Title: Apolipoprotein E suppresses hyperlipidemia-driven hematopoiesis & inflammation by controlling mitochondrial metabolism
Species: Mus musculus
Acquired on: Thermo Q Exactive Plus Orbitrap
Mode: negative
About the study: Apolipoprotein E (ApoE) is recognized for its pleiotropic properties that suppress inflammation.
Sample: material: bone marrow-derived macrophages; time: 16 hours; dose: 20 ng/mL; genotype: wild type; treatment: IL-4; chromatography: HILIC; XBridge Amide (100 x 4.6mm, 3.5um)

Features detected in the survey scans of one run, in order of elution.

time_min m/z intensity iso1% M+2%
5.79 191.1081 7.0e4 - -
5.79 180.0158 6.3e4 - -
5.82 171.8480 1.3e5 - -
5.82 202.1170 8.3e4 - -
5.82 110.0249 4.8e4 - -
5.85 101.0608 1.2e6 5 -
5.85 126.0563 5.8e5 - -
5.85 167.8519 3.3e5 - -
5.85 213.0773 2.3e5 - -
5.85 145.0449 1.8e5 - -
5.85 125.0974 1.6e5 - -
5.85 141.0118 1.2e5 - -
5.85 144.9849 9.0e4 - -
5.85 209.0823 7.9e4 - -
5.85 209.0951 7.1e4 - -
5.88 320.9573 4.7e5 - -
5.88 112.9858 2.5e5 - -
5.88 145.0556 1.4e5 - -
5.88 387.0893 1.2e5 - -
5.88 145.0033 6.8e4 - -
5.88 160.9222 6.2e4 - -
5.88 362.9579 6.0e4 - -
5.88 400.9324 5.4e4 - -
5.91 322.9550 5.7e5 - -
5.91 284.9803 1.7e5 - -
5.91 165.0785 1.6e5 - -
5.91 216.9540 1.6e5 - -
5.91 318.9862 1.3e5 - -
5.91 171.0304 1.2e5 - -
5.91 173.1108 8.3e4 - -
5.91 236.9179 7.4e4 - -
5.91 139.0768 7.2e4 - -
5.91 159.9395 6.2e4 - -
5.91 130.0413 6.1e4 - -
5.91 234.9203 5.9e4 - -
5.93 169.0873 8.9e5 10 -
5.93 231.1604 4.7e5 17 -
5.93 125.0610 2.5e5 - -
5.93 165.0560 2.3e5 - -
5.93 261.1346 1.6e5 - -
5.93 229.0720 1.4e5 - -
5.93 271.0955 1.2e5 - -
5.93 214.1453 1.0e5 - -
5.93 173.1264 8.5e4 - -
5.93 181.0873 6.6e4 - -
5.93 351.1486 6.5e4 - -
5.93 285.2073 6.5e4 - -
5.93 344.0180 6.5e4 - -
5.93 137.0013 6.1e4 - -
5.93 442.0546 5.6e4 - -
5.93 182.8253 4.7e4 - -
5.96 217.1448 4.0e5 - -
5.96 114.9364 3.7e5 - -
5.96 289.1297 2.1e5 - -
5.96 155.0829 1.8e5 - -
5.96 141.0923 1.8e5 - -
5.96 128.0719 1.6e5 - -
5.96 183.1393 1.4e5 - -
5.96 320.9839 1.1e5 - -
5.96 401.1633 1.1e5 - -
5.96 60.0196 1.1e5 - -
5.96 346.0156 7.2e4 - -
5.96 144.9861 7.0e4 - -
5.96 269.2125 5.0e4 - -
5.96 193.0702 5.0e4 - -
5.99 165.8948 3.0e5 - -
6.02 179.0353 4.5e5 - -
6.02 296.9295 2.4e5 - -
6.02 121.0393 1.1e5 - -
6.02 118.0593 6.5e4 - -
6.02 323.0441 5.0e4 - -
6.02 128.0178 5.0e4 - -
6.05 161.0822 1.3e6 9 -
6.05 228.1326 5.7e5 8 -
6.05 357.1563 3.5e5 - -
6.05 294.9316 2.0e5 - -
6.05 140.9867 1.3e5 - -
6.05 180.0340 9.0e4 - -
6.05 176.1012 7.6e4 - -
6.05 277.1296 7.5e4 - -
6.05 89.0441 7.0e4 - -
6.05 213.8263 6.2e4 - -
6.05 211.8273 5.6e4 - -
6.05 149.0610 5.3e4 - -
6.05 277.1661 5.2e4 - -
6.08 193.0873 7.7e5 15 -
6.08 191.0928 3.3e5 - -
6.08 219.0877 2.6e5 - -
6.08 259.1190 2.1e5 - -
6.08 179.0717 1.9e5 - -
6.08 245.1033 1.9e5 - -
6.08 123.0123 1.3e5 - -
6.08 281.1069 1.0e5 - -
6.08 259.0826 9.2e4 - -
6.08 341.1614 6.9e4 - -
6.08 97.0659 6.8e4 - -
6.08 328.1411 6.3e4 - -
6.08 263.1140 6.1e4 - -
6.08 225.0751 6.0e4 - -
6.08 202.0806 5.8e4 - -
6.08 373.1512 5.2e4 - -
6.08 154.9478 5.1e4 - -
6.11 185.0459 1.9e5 - -
6.11 180.0383 1.1e5 - -
6.11 275.1503 8.3e4 - -
6.11 263.1502 7.8e4 - -
6.11 119.0316 7.4e4 - -
6.11 327.0871 5.1e4 - -
6.11 268.0940 4.8e4 - -
6.14 227.0929 7.5e5 14 -
6.14 173.0459 4.6e5 - -
6.14 203.0565 4.5e5 - -
6.14 219.1241 4.0e5 - -
6.14 172.0982 1.6e5 - -
6.14 398.1053 1.6e5 - -
6.14 342.0787 1.1e5 - -
6.14 184.0982 1.1e5 - -
6.14 297.1713 1.0e5 - -
6.14 171.9868 8.9e4 - -
6.14 267.1371 8.6e4 - -
6.14 138.0563 7.8e4 - -
6.14 261.0983 7.8e4 - -
6.14 302.0654 7.4e4 - -
6.14 273.0982 7.0e4 - -
6.14 215.0565 6.1e4 - -
6.14 329.1613 4.9e4 - -
6.16 203.1292 7.8e5 14 -
6.16 217.1084 6.6e5 11 -
6.16 292.0234 5.3e5 - -
6.16 252.9790 2.3e5 - -
6.16 169.0122 2.1e5 - -
6.16 155.0717 2.0e5 - -
6.16 300.0681 1.8e5 - -
6.16 183.0666 1.6e5 - -
6.16 114.0198 1.2e5 - -
6.16 144.9677 9.4e4 - -
6.16 259.0413 8.6e4 - -
6.16 247.1554 7.1e4 - -
6.16 253.1215 7.0e4 - -
6.16 273.1711 7.0e4 - -
6.16 184.9862 6.4e4 - -
6.16 287.1139 6.3e4 - -
6.16 249.0984 6.1e4 - -
6.16 123.0454 5.8e4 - -
6.16 261.1709 5.4e4 - -
6.16 315.0677 5.2e4 - -
6.16 120.0317 4.7e4 - -
6.19 201.0772 5.5e5 - -
6.19 223.0203 3.9e5 - -
6.19 231.0877 3.8e5 - -
6.19 247.1190 1.8e5 - -
6.19 294.0204 1.7e5 - -
6.19 293.0702 1.7e5 - -
6.19 177.0231 1.3e5 - -
6.19 204.0961 1.2e5 - -
6.19 141.1916 1.2e5 - -
6.19 236.9715 8.6e4 - -
6.19 314.0837 7.2e4 - -
6.19 303.0677 5.9e4 - -
6.19 281.0703 5.1e4 - -
6.22 158.9118 1.3e5 - -
6.22 363.1125 1.0e5 - -
6.22 158.9952 9.4e4 - -
6.22 113.0246 9.0e4 - -
6.22 184.0385 7.0e4 - -
6.22 96.0093 7.0e4 - -
6.22 371.1054 6.5e4 - -
6.22 267.0546 6.4e4 - -
6.22 138.0198 5.2e4 - -
6.22 223.0979 5.1e4 - -
6.22 267.0793 4.8e4 - -
6.25 147.0665 1.2e6 7 -
6.25 189.0772 7.2e5 - -
6.25 177.0772 3.2e5 - -
6.25 112.0406 2.9e5 - -
6.25 359.1720 2.8e5 24 -
6.25 295.0861 2.3e5 - -
6.25 151.0615 2.0e5 - -
6.25 202.1089 2.0e5 - -
6.25 218.0068 1.3e5 - -
6.25 277.0966 1.1e5 - -
6.25 145.0146 1.0e5 - -
6.25 232.9795 1.0e5 - -
6.25 196.9947 1.0e5 - -
6.25 293.0277 9.4e4 - -
6.25 275.1139 9.3e4 - -
6.25 197.0490 8.3e4 - -
6.25 375.1670 8.3e4 - -
6.25 233.0670 8.2e4 - -
6.25 124.0018 7.5e4 - -
6.25 313.0521 7.3e4 - -
6.25 167.0385 6.3e4 - -
6.25 170.0826 6.2e4 - -
6.25 148.0617 5.8e4 - -
6.25 343.1407 5.7e4 - -
6.25 235.0825 5.6e4 - -
6.25 110.8992 5.4e4 - -
6.28 203.0929 1.3e6 - -
6.28 119.0172 9.7e5 - -
6.28 136.0076 8.0e5 - -
6.28 175.0979 7.9e5 - -
6.28 217.0721 6.7e5 9 -
6.28 114.0562 5.6e5 - -
6.28 175.0615 5.2e5 7 -
6.28 158.0825 4.1e5 - -
6.28 127.0767 4.1e5 - -
6.28 205.1084 3.7e5 - -
6.28 114.9364 3.7e5 - -
6.28 275.0363 3.6e5 - -
6.28 87.0455 3.4e5 - -
6.28 238.9943 2.2e5 - -
6.28 233.1397 1.8e5 - -
6.28 159.0302 1.8e5 - -
6.28 141.0559 1.5e5 - -
6.28 399.0894 1.4e5 - -
6.28 299.0070 1.4e5 - -
6.28 300.0400 1.4e5 - -
6.28 160.9117 1.3e5 - -
6.28 277.0332 1.2e5 - -
6.28 99.0452 1.1e5 - -
6.28 140.8424 1.1e5 - -
6.28 331.0441 1.1e5 - -
6.28 271.1917 1.0e5 - -
6.28 337.1334 1.0e5 - -
6.28 259.1553 9.9e4 - -
6.28 303.1455 7.8e4 - -
6.28 141.0801 7.6e4 - -
6.28 141.0624 6.7e4 - -
6.28 237.0912 6.0e4 - -
6.28 224.0333 5.5e4 - -
6.28 377.1282 5.4e4 - -
6.28 219.0513 5.2e4 - -
6.28 130.0413 5.2e4 - -
6.28 401.0862 5.1e4 - -
6.31 215.0152 5.2e5 - -
6.31 143.0351 4.6e5 - -
6.31 169.0510 2.8e5 - -
6.31 189.0408 2.8e5 - -
6.31 113.0610 2.4e5 - -
6.31 153.0672 1.4e5 - -
6.31 283.0290 1.3e5 - -
6.31 247.0826 1.2e5 - -
6.31 119.0307 8.7e4 - -
6.31 170.0463 8.6e4 - -
6.31 354.9851 7.7e4 - -
6.31 243.0463 7.5e4 - -
6.31 174.0856 5.7e4 - -
6.31 139.0073 5.7e4 - -
6.31 131.0665 4.9e4 - -
6.34 179.0385 1.2e6 6 -
6.34 131.0352 9.8e5 - -
6.34 172.9582 4.1e5 - -
6.34 127.0403 2.8e5 - -
6.34 141.0115 1.6e5 - -
6.34 154.0513 1.5e5 - -
6.34 127.0015 1.5e5 - -
6.34 171.0434 1.3e5 - -
6.34 232.9250 1.2e5 - -
6.34 137.0247 1.1e5 - -
6.34 235.9738 1.0e5 - -
6.34 273.0568 1.0e5 - -
6.34 235.1190 9.9e4 - -
6.34 167.8779 9.8e4 - -
6.34 156.9844 7.5e4 - -
6.34 169.8778 6.5e4 - -
6.34 190.0805 6.5e4 - -
6.34 243.0100 6.5e4 - -
6.34 236.9926 5.5e4 - -
6.34 216.0963 5.0e4 - -
6.34 148.0441 4.9e4 - -
6.36 241.0308 8.2e5 - -
6.36 98.0248 5.5e5 - -
6.36 175.0016 2.8e5 - -
6.36 329.0471 2.8e5 - -
6.36 205.0720 1.9e5 - -
6.36 225.0440 1.9e5 - -
6.36 128.0104 1.7e5 - -
6.36 170.0242 1.6e5 - -
6.36 281.0016 1.3e5 - -
6.36 319.0084 1.3e5 - -
6.36 238.0490 1.3e5 - -
6.36 271.0414 1.1e5 - -
6.36 124.9995 1.1e5 - -
6.36 191.0566 9.4e4 - -
6.36 314.9806 9.2e4 - -
6.36 327.0677 8.5e4 - -
6.36 221.0670 7.1e4 - -
6.36 125.0358 6.5e4 - -
6.36 177.0408 5.6e4 - -
6.36 232.0910 5.1e4 - -
6.39 130.9575 3.8e5 - -
6.39 243.0278 2.9e5 - -
6.39 203.0234 2.3e5 - -
6.39 101.0244 2.1e5 - -
6.39 195.0877 2.1e5 - -
6.39 190.9707 1.9e5 - -
6.39 158.0461 1.7e5 - -
6.39 207.0433 1.6e5 - -
6.39 119.0396 9.3e4 - -
6.39 120.0168 7.1e4 - -
6.39 149.0280 6.3e4 - -
6.42 277.0075 1.1e6 7 66
6.42 173.0045 8.9e5 - -
6.42 250.9819 5.9e5 - -
6.42 125.9003 5.1e5 - -
6.42 192.0669 4.4e5 - -
6.42 126.9053 3.1e5 - -
6.42 233.1033 3.0e5 - -
6.42 156.9980 2.3e5 - -
6.42 240.0284 1.6e5 - -
6.42 279.0393 1.5e5 - -
6.42 141.0222 1.4e5 - -
6.42 192.9677 1.3e5 - -
6.42 188.0569 1.2e5 - -
6.42 209.9344 1.0e5 - -
6.42 140.9544 7.6e4 - -
6.42 251.9815 6.9e4 - -
6.42 229.0892 6.7e4 - -
6.42 181.0353 6.0e4 - -
6.42 142.9754 5.6e4 - -
6.42 328.9596 5.1e4 - -
6.42 120.0206 5.0e4 - -
6.42 139.0515 4.7e4 - -
6.45 208.9349 1.1e6 - -
6.45 122.9760 1.0e6 - -
6.45 161.0458 4.9e5 - -
6.45 210.9320 4.4e5 - -
6.45 135.9712 3.2e5 - -
6.45 114.9365 3.1e5 - -
6.45 127.8976 1.9e5 - -
6.45 194.9062 1.8e5 - -
6.45 202.0263 1.7e5 - -
6.45 286.9124 1.7e5 - -
6.45 99.0088 1.3e5 - -
6.45 170.9972 1.1e5 - -
6.45 200.1296 8.5e4 - -
6.45 297.1016 8.5e4 - -
6.45 254.9683 8.5e4 - -
6.45 225.0652 7.8e4 - -
6.45 140.9719 6.4e4 - -
6.45 160.0618 5.8e4 - -
6.45 326.1113 5.4e4 - -
6.45 121.0141 5.3e4 - -
6.45 124.9718 5.1e4 - -
6.45 215.0331 4.9e4 - -
6.48 94.9810 1.3e6 - -
6.48 136.8919 4.7e5 - -
6.48 83.0255 4.2e5 - -
6.48 169.8345 2.3e5 - -
6.48 135.8950 1.9e5 - -
6.48 132.9546 1.4e5 - -
6.48 172.8303 1.3e5 - -
6.48 314.1250 1.1e5 - -
6.48 236.9532 9.9e4 - -
6.48 251.0690 9.4e4 - -
6.48 105.0195 8.9e4 - -
6.48 132.9004 6.6e4 - -
6.48 120.0318 5.8e4 - -
6.48 209.0404 5.6e4 - -
6.48 174.8292 5.3e4 - -
6.51 170.8335 2.2e5 - -
6.51 96.9698 1.8e5 - -
6.51 239.0599 1.7e5 - -
6.51 168.8366 1.6e5 - -
6.51 329.1613 1.0e5 - -
6.51 111.0453 9.8e4 - -
6.51 299.1505 6.5e4 - -
6.51 257.0590 5.7e4 - -
6.51 268.0945 5.5e4 - -
6.51 281.1165 5.3e4 - -
6.51 328.1045 5.2e4 - -
6.53 158.9393 1.0e6 - -
6.53 187.0615 7.3e5 11 -
6.53 234.9762 1.9e5 - -
6.53 167.0717 1.5e5 - -
6.53 193.8543 8.0e4 - -
6.53 190.8596 7.2e4 - -
6.53 162.9342 5.4e4 - -
6.56 526.1658 2.6e5 34 -
6.56 189.8618 2.5e5 - -
6.56 285.0378 2.5e5 - -
6.56 191.8585 1.9e5 - -
6.56 271.1553 1.6e5 - -
6.56 321.0148 1.1e5 - -
6.56 225.0902 9.5e4 - -
6.56 287.0348 7.8e4 - -
6.56 198.0888 7.1e4 - -
6.56 323.0119 6.4e4 - -
6.56 119.0255 5.6e4 - -
6.59 163.0243 2.1e5 - -
6.59 141.0121 1.2e5 - -
6.59 323.1177 1.2e5 - -
6.59 242.9614 9.8e4 - -
6.59 325.0969 8.9e4 - -
6.59 333.1022 8.6e4 - -
6.59 118.0301 7.2e4 - -
6.59 119.0314 7.2e4 - -
6.59 119.1705 6.7e4 - -
6.59 311.1174 6.3e4 - -
6.59 267.0160 5.6e4 - -
